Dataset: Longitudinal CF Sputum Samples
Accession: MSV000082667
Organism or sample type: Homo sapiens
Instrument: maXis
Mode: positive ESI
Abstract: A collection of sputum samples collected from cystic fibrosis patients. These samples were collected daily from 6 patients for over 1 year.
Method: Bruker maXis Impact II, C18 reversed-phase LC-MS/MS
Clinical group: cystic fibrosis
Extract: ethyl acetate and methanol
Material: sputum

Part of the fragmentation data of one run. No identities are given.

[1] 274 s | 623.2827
ions = [
    (623.282,100),
    (480.223,25),
    (526.229,20),
    (527.225,19),
    (413.148,18),
    (540.010,18),
    (129.102,16),
    (267.118,14),
    (353.164,14),
    (84.076,12),
    (351.954,12),
    (477.982,12)
]

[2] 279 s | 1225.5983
ions = [
    (274.092,100),
    (292.104,39),
    (204.087,39),
    (186.075,16),
    (495.182,14),
    (126.054,11),
    (167.032,10),
    (234.111,10),
    (366.143,9),
    (657.238,8),
    (197.044,7),
    (138.052,7),
    (179.032,7),
    (256.083,6),
    (430.233,6),
    (715.366,6),
    (293.107,6),
    (144.062,5),
    (665.372,5),
    (168.066,4),
    (215.055,4),
    (275.086,4),
    (84.037,4),
    (517.266,4),
    (121.025,3),
    (182.041,3)
]

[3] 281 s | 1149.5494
ions = [
    (341.183,100),
    (226.118,90),
    (355.163,22),
    (504.249,15),
    (342.188,14),
    (227.121,13),
    (714.380,11),
    (198.119,11),
    (389.181,10),
    (227.102,9),
    (728.361,8),
    (1033.443,7),
    (729.369,7),
    (70.060,7),
    (1034.440,6),
    (374.209,6),
    (551.281,6),
    (324.154,6),
    (115.082,6),
    (356.163,5),
    (318.147,5),
    (565.293,5),
    (922.400,5),
    (560.267,4),
    (101.067,4),
    (244.129,4),
    (183.148,4),
    (792.355,4),
    (343.191,4),
    (566.316,4),
    (505.240,4),
    (642.333,4),
    (924.481,4),
    (446.218,4),
    (116.066,3),
    (423.220,3)
]

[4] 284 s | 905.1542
ions = [
    (234.108,100),
    (147.074,45),
    (701.344,40),
    (86.092,39),
    (256.129,38),
    (430.232,36),
    (130.048,29),
    (129.100,27),
    (201.086,26),
    (159.090,24),
    (238.119,23),
    (169.095,22),
    (903.441,22),
    (683.381,20),
    (217.080,19),
    (829.442,18),
    (555.291,18),
    (558.296,17),
    (369.213,17),
    (235.114,16),
    (315.180,16),
    (468.246,16),
    (173.090,15),
    (141.100,15),
    (628.364,14),
    (70.059,14),
    (832.405,13),
    (527.302,12),
    (375.152,11),
    (284.164,11),
    (298.155,11),
    (351.201,11),
    (102.050,11),
    (341.219,11),
    (215.138,10),
    (357.139,10)
]

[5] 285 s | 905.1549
ions = [
    (234.108,100),
    (147.073,49),
    (256.129,33),
    (430.230,33),
    (701.347,33),
    (86.092,32),
    (217.081,29),
    (238.119,26),
    (369.215,25),
    (159.089,24),
    (201.086,24),
    (130.047,22),
    (129.099,22),
    (903.444,19),
    (169.095,19),
    (555.292,18),
    (527.305,18),
    (683.385,17),
    (315.182,17),
    (173.091,17),
    (829.441,16),
    (341.219,15),
    (284.161,14),
    (357.142,14),
    (665.368,14),
    (351.203,14),
    (141.099,13),
    (298.153,13),
    (468.248,13),
    (517.267,13),
    (70.060,12),
    (169.132,12),
    (197.127,12),
    (832.406,12),
    (72.076,12),
    (272.122,11)
]

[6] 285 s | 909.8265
ions = [
    (234.108,100),
    (147.074,43),
    (430.230,42),
    (86.092,33),
    (256.130,31),
    (130.047,25),
    (217.082,24),
    (238.119,23),
    (129.099,22),
    (201.086,22),
    (701.345,21),
    (169.095,19),
    (903.439,18),
    (315.180,17),
    (235.111,17),
    (159.090,17),
    (173.090,15),
    (369.214,15),
    (683.385,15),
    (904.445,14),
    (341.220,13),
    (527.309,13),
    (284.162,13),
    (351.204,13),
    (197.126,12),
    (715.365,11),
    (298.155,11),
    (702.353,11),
    (70.059,11),
    (460.240,10),
    (141.099,10),
    (665.867,10),
    (692.875,10),
    (169.133,10),
    (556.298,10),
    (558.809,9)
]

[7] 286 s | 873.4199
ions = [
    (501.185,100),
    (388.100,86),
    (572.222,77),
    (473.190,31),
    (231.061,24),
    (86.091,21),
    (502.186,21),
    (573.220,21),
    (273.072,20),
    (643.257,18),
    (158.043,16),
    (389.101,14),
    (231.172,11),
    (455.187,10),
    (360.107,9),
    (474.192,9),
    (574.220,9),
    (203.066,8),
    (370.092,6),
    (157.125,6),
    (298.137,6),
    (644.283,6),
    (390.107,5),
    (136.074,5)
]

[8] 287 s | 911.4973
ions = [
    (234.109,100),
    (430.231,52),
    (147.074,41),
    (256.131,35),
    (201.085,31),
    (217.080,28),
    (159.090,27),
    (903.441,24),
    (238.119,24),
    (130.045,22),
    (86.091,21),
    (369.215,21),
    (715.370,21),
    (357.142,21),
    (169.096,20),
    (129.099,20),
    (527.303,20),
    (482.262,19),
    (173.091,18),
    (843.459,18),
    (555.294,18),
    (315.181,18),
    (665.372,17),
    (351.204,16),
    (284.159,16),
    (460.246,15),
    (716.366,15),
    (558.300,14),
    (70.060,13),
    (298.156,13),
    (741.446,13),
    (270.147,13),
    (699.376,13),
    (683.391,13),
    (452.230,13),
    (268.129,12)
]

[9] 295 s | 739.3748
ions = [
    (136.073,100),
    (217.080,34),
    (281.153,29),
    (226.119,19),
    (70.060,18),
    (313.149,18),
    (245.075,17),
    (323.172,16),
    (653.834,15),
    (137.076,13),
    (198.123,12),
    (102.051,11),
    (101.069,10),
    (84.039,10),
    (72.077,9),
    (305.163,8),
    (410.204,8),
    (282.154,7),
    (201.118,7),
    (129.102,7),
    (115.084,7),
    (181.056,7),
    (411.209,7),
    (126.052,6),
    (119.045,6),
    (235.147,6),
    (739.369,6),
    (493.264,6),
    (538.249,6),
    (697.871,5),
    (91.050,5),
    (118.085,5),
    (517.744,5),
    (240.138,5),
    (159.087,5),
    (516.281,5)
]

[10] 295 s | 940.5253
ions = [
    (940.525,100),
    (86.092,6),
    (678.391,6),
    (937.453,5),
    (263.139,5),
    (384.202,4),
    (650.403,3)
]

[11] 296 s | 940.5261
ions = [
    (940.528,100),
    (237.135,15),
    (678.391,9),
    (356.218,8),
    (937.453,7),
    (272.123,6),
    (86.092,5),
    (384.209,5)
]

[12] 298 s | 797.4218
ions = [
    (169.133,100),
    (373.154,77),
    (197.127,62),
    (458.238,47),
    (316.131,44),
    (486.236,43),
    (312.193,37),
    (86.093,25),
    (259.106,19),
    (459.242,16),
    (374.158,14),
    (487.240,12),
    (288.135,12),
    (70.061,11),
    (345.155,10),
    (198.130,9),
    (317.131,8),
    (170.137,8),
    (583.296,7),
    (215.140,7),
    (375.166,6),
    (116.067,6),
    (129.098,5)
]

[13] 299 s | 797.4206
ions = [
    (169.132,100),
    (373.153,74),
    (197.127,67),
    (486.235,51),
    (458.240,50),
    (316.131,44),
    (312.191,30),
    (86.091,27),
    (374.153,19),
    (345.156,16),
    (116.068,16),
    (459.246,15),
    (487.241,15),
    (259.109,13),
    (70.059,12),
    (583.288,11),
    (170.138,10),
    (198.130,8),
    (288.134,8),
    (317.133,8),
    (215.139,7),
    (313.191,6),
    (682.363,5),
    (584.294,5),
    (375.157,4),
    (460.244,3),
    (231.115,3),
    (271.106,3),
    (384.195,3),
    (488.235,3)
]

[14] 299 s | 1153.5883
ions = [
    (472.242,100),
    (486.236,23),
    (668.362,22),
    (473.246,21),
    (169.132,14),
    (458.242,11),
    (669.362,10),
    (326.171,7),
    (262.103,7),
    (373.152,6),
    (682.361,6),
    (487.235,5),
    (454.235,4),
    (407.269,4),
    (211.144,4),
    (183.147,4),
    (474.249,3),
    (583.288,3)
]

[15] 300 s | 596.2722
ions = [
    (487.245,100),
    (487.748,81),
    (451.724,70),
    (452.227,52),
    (523.240,39),
    (596.274,27),
    (346.659,25),
    (523.743,24),
    (488.253,23),
    (532.245,16),
    (409.185,15),
    (358.197,13),
    (347.159,12),
    (489.248,11),
    (474.740,11),
    (474.240,11),
    (465.727,11),
    (408.690,11),
    (452.729,10),
    (259.113,9),
    (301.175,8),
    (322.678,8),
    (436.718,8),
    (329.681,7),
    (401.206,7),
    (443.223,7),
    (316.129,7),
    (524.238,7),
    (573.766,7),
    (533.252,6),
    (442.731,6),
    (478.745,6),
    (231.107,6),
    (423.701,6),
    (453.235,6),
    (86.092,6)
]

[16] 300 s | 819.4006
ions = [
    (819.402,100),
    (723.342,5),
    (86.095,4),
    (487.242,4),
    (637.241,3),
    (722.354,3)
]

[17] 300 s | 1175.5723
ions = [
    (1175.573,100),
    (472.242,29),
    (473.243,25),
    (668.363,10),
    (458.240,7),
    (819.397,7),
    (474.253,7),
    (669.358,6),
    (486.237,6),
    (683.360,6),
    (487.246,5),
    (169.133,5),
    (1159.558,5),
    (326.173,5),
    (373.153,5),
    (682.357,4)
]

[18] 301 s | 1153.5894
ions = [
    (472.241,100),
    (473.244,24),
    (668.363,20),
    (486.236,20),
    (169.132,17),
    (458.240,11),
    (373.153,8),
    (262.103,7),
    (326.170,7),
    (682.355,7),
    (669.367,7),
    (583.288,5),
    (487.238,4),
    (522.291,4),
    (474.248,4),
    (211.147,4),
    (183.148,4),
    (407.267,3)
]

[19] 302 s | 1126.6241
ions = [
    (1126.627,100),
    (678.380,4)
]

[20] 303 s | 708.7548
ions = [
    (86.092,100),
    (129.100,90),
    (228.134,41),
    (186.123,39),
    (229.119,27),
    (342.204,25),
    (299.207,21),
    (242.186,18),
    (201.124,16),
    (341.220,15),
    (313.225,14),
    (625.407,14),
    (404.250,11),
    (517.336,10),
    (398.277,10),
    (455.283,9),
    (352.168,9),
    (347.228,9),
    (199.184,8),
    (343.210,7),
    (171.112,7),
    (187.129,7),
    (398.241,7),
    (143.117,7),
    (285.195,7),
    (571.251,6),
    (84.077,6),
    (130.104,6),
    (619.862,6),
    (145.060,5),
    (287.174,5),
    (314.234,5),
    (370.174,5),
    (684.333,5),
    (607.400,5),
    (380.271,5)
]

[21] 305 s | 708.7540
ions = [
    (86.092,100),
    (129.099,72),
    (186.123,46),
    (229.117,38),
    (228.133,34),
    (342.202,26),
    (341.220,22),
    (201.124,20),
    (84.076,18),
    (313.226,14),
    (404.250,13),
    (299.209,13),
    (398.281,13),
    (242.186,13),
    (398.237,12),
    (684.333,10),
    (171.113,9),
    (285.195,9),
    (200.138,9),
    (370.243,8),
    (143.115,8),
    (87.095,8),
    (183.112,7),
    (219.133,7),
    (370.167,7),
    (199.179,7),
    (230.122,6),
    (699.336,6),
    (347.227,5),
    (571.246,5),
    (427.293,5),
    (395.168,5),
    (380.270,5),
    (625.403,5),
    (269.126,5),
    (187.127,5)
]

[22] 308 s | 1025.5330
ions = [
    (344.183,100),
    (169.131,62),
    (486.235,58),
    (458.240,34),
    (373.154,32),
    (540.306,28),
    (211.146,18),
    (487.242,15),
    (583.286,14),
    (345.183,14),
    (183.148,14),
    (682.356,11),
    (86.094,11),
    (374.150,10),
    (316.134,9),
    (541.302,8),
    (654.365,7),
    (459.248,7),
    (170.133,6),
    (197.128,6),
    (70.061,5),
    (407.266,5),
    (375.155,4),
    (655.350,3),
    (683.363,3),
    (247.132,3),
    (488.234,3)
]

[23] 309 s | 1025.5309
ions = [
    (344.182,100),
    (169.131,63),
    (486.236,56),
    (458.241,46),
    (373.152,45),
    (540.305,28),
    (211.144,25),
    (345.187,18),
    (487.238,15),
    (86.091,15),
    (682.354,15),
    (583.289,13),
    (183.149,13),
    (197.127,12),
    (459.242,11),
    (316.134,11),
    (374.155,9),
    (247.131,8),
    (654.372,8),
    (541.307,7),
    (407.273,4),
    (683.357,4),
    (584.299,4),
    (346.194,4),
    (212.149,3),
    (70.059,3),
    (170.139,3),
    (655.369,3)
]

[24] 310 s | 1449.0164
ions = [
    (729.396,100),
    (730.398,34),
    (535.291,32),
    (632.353,18),
    (876.466,16),
    (614.336,16),
    (731.396,12),
    (438.234,11),
    (264.170,10),
    (877.462,9),
    (536.288,8),
    (633.351,7),
    (439.241,6),
    (517.286,6),
    (732.392,6),
    (615.337,5)
]

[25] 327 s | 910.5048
ions = [
    (229.155,100),
    (169.133,73),
    (486.237,69),
    (373.152,62),
    (458.242,53),
    (316.127,32),
    (487.239,22),
    (425.277,20),
    (86.091,18),
    (230.158,18),
    (583.290,17),
    (374.160,15),
    (459.239,13),
    (682.359,12),
    (345.152,9),
    (170.133,9),
    (70.059,8),
    (259.109,7),
    (317.136,7),
    (346.164,6),
    (288.131,6),
    (655.364,5),
    (426.283,5),
    (584.288,5),
    (310.212,5),
    (375.155,5),
    (683.359,5)
]

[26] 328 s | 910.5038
ions = [
    (229.154,100),
    (169.132,71),
    (373.151,68),
    (486.235,56),
    (458.241,48),
    (316.130,25),
    (459.245,18),
    (86.091,18),
    (487.238,18),
    (425.279,15),
    (345.154,12),
    (197.126,12),
    (230.157,11),
    (374.155,10),
    (583.288,8),
    (682.362,8),
    (70.059,8),
    (259.106,7),
    (170.132,7),
    (288.133,6),
    (654.356,4),
    (426.279,4),
    (584.289,3),
    (317.128,3),
    (683.372,3),
    (211.141,3)
]

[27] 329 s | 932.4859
ions = [
    (932.486,100),
    (819.406,16),
    (676.344,6),
    (229.153,5),
    (820.374,4)
]

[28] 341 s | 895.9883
ions = [
    (373.153,100),
    (316.129,85),
    (442.270,74),
    (326.173,63),
    (169.133,60),
    (458.240,59),
    (486.239,51),
    (86.092,50),
    (183.148,42),
    (454.233,42),
    (537.265,36),
    (211.142,35),
    (259.108,33),
    (555.271,28),
    (345.153,26),
    (443.270,26),
    (374.154,24),
    (70.060,24),
    (232.128,20),
    (325.189,19),
    (327.128,17),
    (317.133,16),
    (197.130,15),
    (343.201,15),
    (668.362,14),
    (327.171,13),
    (186.125,12),
    (555.359,12),
    (650.366,12),
    (459.242,12),
    (538.272,12),
    (651.350,10),
    (426.247,10),
    (751.395,9),
    (556.282,9),
    (864.490,9)
]

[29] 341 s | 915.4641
ions = [
    (486.234,100),
    (574.284,80),
    (442.263,73),
    (373.144,68),
    (458.236,58),
    (672.850,51),
    (915.462,51),
    (169.131,47),
    (623.792,45),
    (628.787,45),
    (70.059,45),
    (183.151,44),
    (325.184,43),
    (316.130,42),
    (326.175,40),
    (129.099,39),
    (211.140,36),
    (637.800,35),
    (317.126,31),
    (577.347,31)
]

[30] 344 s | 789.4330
ions = [
    (229.154,100),
    (373.152,43),
    (316.130,36),
    (537.269,26),
    (326.172,24),
    (458.241,23),
    (169.132,22),
    (86.092,21),
    (486.236,20),
    (259.108,19),
    (454.231,18),
    (555.278,16),
    (70.060,16),
    (345.155,12),
    (288.135,11),
    (230.158,11),
    (650.354,11),
    (183.148,11),
    (538.272,9),
    (374.156,9),
    (211.143,9),
    (668.361,8),
    (343.197,8),
    (327.130,8),
    (197.127,7),
    (459.244,7),
    (317.134,7),
    (231.112,6),
    (556.284,5),
    (426.236,5),
    (327.175,5),
    (487.238,5),
    (328.130,5),
    (651.357,4),
    (522.293,4),
    (733.385,4)
]

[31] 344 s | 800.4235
ions = [
    (229.154,100),
    (373.152,35),
    (316.130,23),
    (259.108,17),
    (86.092,17),
    (458.240,14),
    (230.158,13),
    (486.237,12),
    (169.131,11),
    (70.059,10),
    (345.153,9),
    (537.267,9),
    (288.134,8),
    (326.174,7),
    (480.226,7),
    (650.351,6),
    (374.152,6),
    (231.111,5),
    (593.327,5),
    (555.274,5),
    (183.147,5),
    (317.134,5),
    (668.362,4),
    (459.244,4),
    (197.125,4),
    (454.231,4),
    (676.346,4),
    (538.268,4),
    (487.248,4),
    (508.216,4)
]

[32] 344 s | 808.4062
ions = [
    (229.153,100),
    (523.239,61),
    (487.245,43),
    (523.743,37),
    (623.794,32),
    (487.749,31),
    (373.153,28),
    (637.794,28),
    (451.728,24),
    (587.266,22),
    (808.404,20),
    (524.241,19),
    (624.297,17),
    (587.769,17),
    (531.751,17),
    (628.786,16),
    (86.091,15),
    (316.129,15),
    (230.156,15),
    (615.785,15),
    (593.326,13),
    (629.289,12),
    (488.249,12),
    (638.292,12),
    (532.249,11),
    (573.266,11),
    (458.241,11),
    (680.335,11),
    (70.059,10),
    (169.130,10),
    (624.793,10),
    (565.792,10),
    (754.869,10),
    (486.236,10),
    (616.284,9),
    (452.223,9)
]

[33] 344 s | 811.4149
ions = [
    (229.154,100),
    (487.245,57),
    (523.239,56),
    (811.414,52),
    (523.738,41),
    (487.748,32),
    (587.267,28),
    (623.792,27),
    (624.294,23),
    (808.908,23),
    (637.791,22),
    (808.403,22),
    (615.785,21),
    (451.726,21),
    (531.750,19),
    (373.152,19),
    (638.292,17),
    (587.766,15),
    (86.092,14),
    (628.791,13),
    (593.329,12),
    (458.241,12),
    (573.270,12),
    (694.832,12),
    (230.158,11),
    (452.231,11),
    (629.286,11),
    (573.770,11),
    (680.339,11),
    (316.130,11),
    (169.132,11),
    (616.279,10),
    (755.371,10),
    (70.060,9),
    (754.875,9),
    (486.234,8)
]

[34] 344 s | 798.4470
ions = [
    (229.154,100),
    (373.152,26),
    (316.130,21),
    (458.240,14),
    (86.092,13),
    (169.132,12),
    (486.236,11),
    (259.108,11),
    (70.060,10),
    (230.157,10),
    (537.268,10),
    (326.173,9),
    (374.153,8),
    (345.154,7),
    (480.228,7),
    (454.229,7),
    (650.354,6),
    (288.133,6),
    (555.281,6),
    (317.134,5),
    (593.335,5),
    (197.127,4),
    (704.334,4),
    (508.213,4),
    (183.149,4),
    (668.364,4),
    (583.286,3),
    (538.269,3)
]

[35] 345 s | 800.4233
ions = [
    (229.154,100),
    (316.130,30),
    (373.150,23),
    (86.091,20),
    (259.107,16),
    (169.132,14),
    (458.239,13),
    (70.060,12),
    (230.157,12),
    (537.266,10),
    (486.240,9),
    (345.154,8),
    (326.168,8),
    (555.276,7),
    (183.147,7),
    (454.234,7),
    (288.135,6),
    (480.220,6),
    (317.132,5),
    (197.127,5),
    (676.343,5),
    (211.144,5),
    (231.110,5),
    (374.154,5),
    (459.240,5),
    (327.127,4),
    (481.226,4),
    (538.272,4),
    (260.111,4),
    (487.240,4),
    (650.352,3),
    (668.356,3),
    (440.218,3)
]

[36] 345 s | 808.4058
ions = [
    (229.153,100),
    (487.245,89),
    (523.237,72),
    (623.793,37),
    (587.267,34),
    (523.738,33),
    (487.748,31),
    (624.294,30),
    (637.794,25),
    (808.409,21),
    (70.060,18),
    (616.277,18),
    (615.779,17),
    (451.722,16),
    (587.768,15),
    (230.155,14),
    (531.749,14),
    (373.147,14),
    (524.241,13),
    (86.091,13),
    (573.264,13),
    (754.867,12),
    (593.332,12),
    (588.272,11),
    (316.132,11),
    (467.732,10),
    (638.294,10),
    (169.132,10),
    (680.331,10),
    (486.233,10),
    (474.241,10),
    (532.255,9),
    (624.799,9),
    (628.793,9),
    (573.762,9),
    (629.282,8)
]

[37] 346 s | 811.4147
ions = [
    (229.153,100),
    (523.239,66),
    (811.416,48),
    (487.244,47),
    (487.748,30),
    (523.739,26),
    (587.267,25),
    (623.795,24),
    (637.792,22),
    (624.292,21),
    (316.130,20),
    (373.153,20),
    (451.725,18),
    (573.267,17),
    (531.751,15),
    (587.768,15),
    (169.131,14),
    (70.061,13),
    (593.326,13),
    (638.293,13),
    (615.786,13),
    (458.237,13),
    (694.336,12),
    (808.901,11),
    (628.776,11),
    (486.237,11),
    (86.094,11),
    (808.402,10),
    (524.238,10),
    (754.875,9),
    (467.735,9),
    (672.327,9),
    (488.250,9),
    (629.285,9),
    (680.321,9),
    (230.159,9)
]

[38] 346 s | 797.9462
ions = [
    (229.154,100),
    (373.153,24),
    (458.242,20),
    (169.132,20),
    (486.237,19),
    (86.093,17),
    (316.129,15),
    (259.105,12),
    (230.159,10),
    (555.274,9),
    (537.270,8),
    (345.155,8),
    (374.156,8),
    (183.148,7),
    (288.134,7),
    (70.060,7),
    (326.172,6),
    (197.127,6),
    (480.227,6),
    (668.365,5),
    (454.229,5),
    (343.200,5),
    (676.346,4),
    (459.248,4),
    (294.179,4),
    (487.241,4),
    (327.137,4),
    (508.220,4),
    (650.361,4),
    (455.232,4),
    (342.245,4),
    (522.292,3),
    (328.133,3),
    (677.346,3),
    (344.193,3),
    (426.239,3)
]

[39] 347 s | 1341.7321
ions = [
    (514.288,100),
    (515.292,25),
    (486.234,19),
    (298.175,18),
    (682.359,16),
    (819.478,16),
    (217.114,13),
    (458.241,11),
    (304.146,11),
    (654.363,8),
    (169.126,7),
    (820.472,7),
    (522.293,6),
    (627.372,6),
    (583.292,6),
    (795.470,5),
    (487.228,5),
    (579.340,5),
    (204.086,5),
    (650.350,5),
    (538.270,5),
    (668.372,5),
    (555.286,4),
    (683.354,4),
    (684.367,4)
]

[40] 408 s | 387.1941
ions = [
    (175.014,100),
    (331.131,47),
    (275.069,13),
    (387.193,9),
    (83.046,8),
    (231.080,7),
    (176.018,7),
    (109.097,7),
    (197.079,6),
    (169.086,5),
    (227.057,5),
    (121.060,5)
]
